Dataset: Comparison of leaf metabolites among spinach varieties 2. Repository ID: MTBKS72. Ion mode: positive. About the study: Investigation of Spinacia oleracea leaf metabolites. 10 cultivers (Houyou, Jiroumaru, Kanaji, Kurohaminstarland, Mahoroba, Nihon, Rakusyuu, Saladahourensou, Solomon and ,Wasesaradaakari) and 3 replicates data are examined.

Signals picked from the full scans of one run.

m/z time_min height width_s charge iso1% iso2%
691.025 25.59 5.9e4 12 - - -
425.252 25.59 4.0e4 14 - - -
235.181 25.68 1.3e5 7 - - -
691.045 25.68 4.3e4 9 - - -
677.282 25.71 1.5e5 9 1 32 -
572.264 25.71 4.3e4 9 - - -
614.264 25.71 3.9e4 11 - - -
235.181 26.01 1.4e5 18 1 18 -
235.181 26.11 1.4e5 29 - - -
614.262 26.14 4.7e4 15 - - -
1414.643 26.14 4.5e4 7 1 49 -
765.297 26.17 3.6e5 9 1 41 9
1397.617 26.17 1.6e5 9 1 73 31
235.181 26.20 1.0e5 9 - - -
1265.576 26.26 7.8e4 8 1 61 -
763.282 26.36 9.0e4 10 1 42 -
235.181 26.62 1.4e5 16 1 16 -
1266.079 26.62 5.0e4 8 1 30 -
377.042 26.62 4.8e4 470 - - -
1265.576 26.66 4.3e5 10 1 71 24
1282.602 26.66 7.1e4 10 1 75 -
552.849 26.66 4.2e4 13 - - -
614.276 26.69 4.5e4 14 - - -
691.057 26.69 4.5e4 14 - - -
1133.535 26.80 1.7e5 8 1 58 20
1150.563 26.80 6.4e4 8 1 38 -
679.369 26.80 5.0e4 19 1 32 -
614.238 26.83 4.6e4 12 - - -
691.015 26.83 4.4e4 12 - - -
235.181 26.90 1.2e5 8 - - -
1367.608 26.97 4.9e4 6 - - -
691.040 27.07 3.9e4 22 - - -
541.281 27.10 4.2e4 44 - - -
691.054 27.13 4.6e4 16 - - -
235.181 27.16 1.4e5 25 - - -
1235.565 27.16 3.8e4 13 1 75 -
614.275 27.19 4.0e4 10 - - -
691.064 27.22 4.1e4 16 - - -
260.547 27.24 8.5e4 7 2 16 -
521.093 27.27 2.6e6 12 1 23 3
1041.176 27.27 3.7e5 10 1 53 18
235.181 27.30 1.1e5 15 - - -
521.082 27.30 1.1e5 12 1 23 -
552.833 27.30 5.3e4 8 - - -
394.882 27.30 4.7e4 10 - - -
502.574 27.30 4.0e4 12 - - -
691.034 27.33 6.7e4 7 - - -
789.749 27.33 4.9e4 12 - - -
614.259 27.33 4.4e4 8 - - -
690.979 27.52 3.9e4 7 - - -
1235.566 27.58 7.6e4 7 1 64 -
616.290 27.61 3.8e4 9 - - -
1439.625 27.64 1.1e5 8 1 91 26
691.029 27.67 3.8e4 15 - - -
541.281 27.77 4.3e4 17 - - -
1103.524 27.80 4.2e4 9 1 59 -
691.006 27.86 4.0e4 34 - - -
235.181 27.92 1.4e5 36 - - -
1307.585 27.95 9.9e4 10 1 65 23
505.098 28.10 3.0e5 10 1 23 -
614.230 28.10 3.8e4 27 - - -
535.108 28.21 2.4e6 11 1 24 3
267.554 28.21 7.5e4 10 2 24 -
691.023 28.21 4.8e4 21 - - -
614.248 28.21 4.5e4 10 - - -
1069.208 28.24 4.8e5 10 1 52 19
235.181 28.24 1.3e5 17 - - -
552.836 28.24 3.8e4 10 - - -
823.374 28.38 4.1e4 22 1 56 -
691.036 28.49 5.3e4 22 - - -
541.281 28.49 4.4e4 39 - - -
614.254 28.49 3.8e4 17 - - -
235.181 28.70 1.3e5 43 - - -
1409.616 28.73 1.2e5 9 1 76 30
600.296 28.73 5.1e4 8 - - -
614.242 28.76 4.3e4 10 - - -
691.021 28.76 4.2e4 17 - - -
691.036 28.79 4.1e4 40 - - -
807.957 28.83 1.7e5 21 1 13 -
1307.586 28.83 1.0e5 10 1 76 27
541.281 28.83 4.5e4 28 - - -
969.347 28.86 5.3e4 17 - - -
807.790 28.89 1.3e5 17 3 106 -
969.747 28.89 4.9e4 19 - - -
808.291 28.92 1.2e5 17 - - -
807.622 28.92 6.7e4 15 1 65 -
969.547 28.92 4.9e4 17 - - -
844.307 28.95 5.7e4 9 - - -
1277.577 28.99 4.4e4 7 1 68 -
1013.165 28.99 3.9e4 15 - - -
844.141 29.01 5.7e4 19 3 148 -
614.215 29.05 3.8e4 15 - - -
844.309 29.08 9.6e4 13 - - -
844.642 29.08 7.0e4 21 - - -
607.130 29.21 5.6e4 10 - - -
379.039 29.21 4.5e4 363 - - -
541.282 29.33 4.4e4 46 - - -
235.181 29.46 1.4e5 15 - - -
235.181 29.68 1.5e5 13 - - -
691.023 29.72 4.4e4 17 - - -
235.181 29.81 1.5e5 7 - - -
699.156 29.87 3.2e5 10 1 37 8
691.058 29.95 4.2e4 32 - - -
614.277 29.95 4.0e4 13 - - -
235.181 30.02 1.2e5 10 - - -
614.263 30.02 3.9e4 38 - - -
541.282 30.28 5.4e4 67 - - -
691.042 30.44 4.0e4 21 - - -
691.051 30.47 4.2e4 10 - - -
235.181 30.70 1.4e5 38 - - -
691.011 30.70 4.5e4 14 - - -
690.993 30.76 4.2e4 7 - - -
713.171 30.85 3.3e5 11 1 38 10
614.240 30.85 4.9e4 28 - - -
691.016 30.85 4.9e4 26 - - -
552.822 30.85 4.0e4 30 - - -
691.022 30.91 3.9e4 13 - - -
793.385 30.97 5.0e4 8 - - -
993.354 31.10 4.3e4 23 - - -
993.153 31.16 6.4e4 19 - - -
992.953 31.16 5.3e4 24 1 36 -
992.752 31.16 3.8e4 23 1 50 -
235.181 31.20 1.3e5 37 - - -
683.161 31.20 5.9e4 9 - - -
811.919 31.26 6.4e4 16 - - -
691.032 31.26 4.6e4 30 - - -
614.245 31.26 4.1e4 11 - - -
691.005 31.38 4.1e4 12 - - -
731.292 31.44 2.1e5 9 1 41 12
235.181 31.65 1.4e5 11 1 15 -
1004.322 32.10 6.6e4 20 - - -
667.130 32.10 5.2e4 10 1 32 -
235.181 32.13 1.3e5 18 - - -
1004.070 32.17 5.9e4 18 2 83 -
697.140 32.45 5.2e5 12 1 36 8
215.164 32.51 4.8e4 12 1 19 -
614.238 32.53 4.7e4 28 - - -
691.016 32.53 4.6e4 38 - - -
552.819 32.53 3.8e4 10 - - -
235.181 32.62 1.3e5 30 - - -
649.343 32.78 1.8e5 9 1 35 -
666.370 32.81 8.3e4 9 1 29 -
690.977 32.90 3.9e4 11 - - -
541.281 32.96 5.6e4 142 - - -
377.042 32.96 5.2e4 406 - - -
235.181 33.00 1.3e5 11 1 19 -
235.181 33.06 1.5e5 6 1 17 -
690.998 33.09 4.4e4 41 - - -
697.140 33.15 5.9e4 11 1 41 -
541.282 33.22 6.2e4 55 - - -
649.343 33.41 1.8e5 11 1 39 7
666.370 33.41 9.7e4 8 1 35 -
235.181 33.47 1.4e5 30 - - -
711.156 33.53 3.3e5 10 1 39 9
235.181 33.71 1.4e5 13 - - -
235.181 33.89 1.4e5 22 1 20 -
681.145 33.92 1.8e5 11 1 35 10
614.217 33.92 4.6e4 28 - - -
690.981 33.92 4.4e4 7 - - -
913.479 34.04 4.5e4 8 1 49 -
614.229 34.11 4.1e4 44 - - -
541.282 34.58 6.0e4 47 - - -
691.003 34.58 4.3e4 51 - - -
235.181 34.65 1.5e5 39 - - -
280.155 34.71 4.5e4 11 - - -
614.239 34.82 4.4e4 11 - - -
825.389 34.98 4.5e4 60 - - -
691.013 35.20 4.0e4 50 - - -
235.181 35.23 1.4e5 38 - - -
541.282 35.36 6.4e4 63 - - -
235.181 35.39 1.3e5 19 1 18 -
614.228 35.52 3.8e4 20 - - -
322.275 35.67 5.6e4 9 - - -
235.181 35.76 2.1e5 18 - - -
460.666 35.82 3.8e4 24 - - -
1360.754 35.85 3.9e4 15 2 178 -
539.603 35.88 5.3e4 8 1 47 -
1139.650 35.88 4.7e4 23 1 63 -
359.728 35.88 4.3e4 19 - - -
810.386 35.90 1.1e5 19 2 91 -
690.999 35.90 9.0e4 21 - - -
609.266 35.90 7.5e4 21 1 45 -
789.707 35.90 7.4e4 15 - - -
1381.946 35.90 6.4e4 19 - - -
394.862 35.90 6.3e4 10 - - -
502.548 35.90 5.3e4 10 - - -
614.208 35.90 4.2e4 8 - - -
376.033 35.90 4.2e4 15 - - -
270.145 35.90 4.0e4 8 - - -
188.019 35.90 3.8e4 19 - - -
810.414 35.93 2.6e6 19 2 87 -
609.281 35.93 1.5e6 19 1 37 6
376.039 35.93 1.3e6 21 1 14 95
540.613 35.93 4.6e5 15 3 80 -
1101.695 35.93 4.2e5 21 1 68 25
380.033 35.93 3.8e5 21 1 18 9
1123.676 35.93 1.5e5 23 1 63 28
469.354 35.93 8.1e4 21 1 35 -
405.207 35.93 7.8e4 15 - - -
405.458 35.93 5.7e4 19 - - -
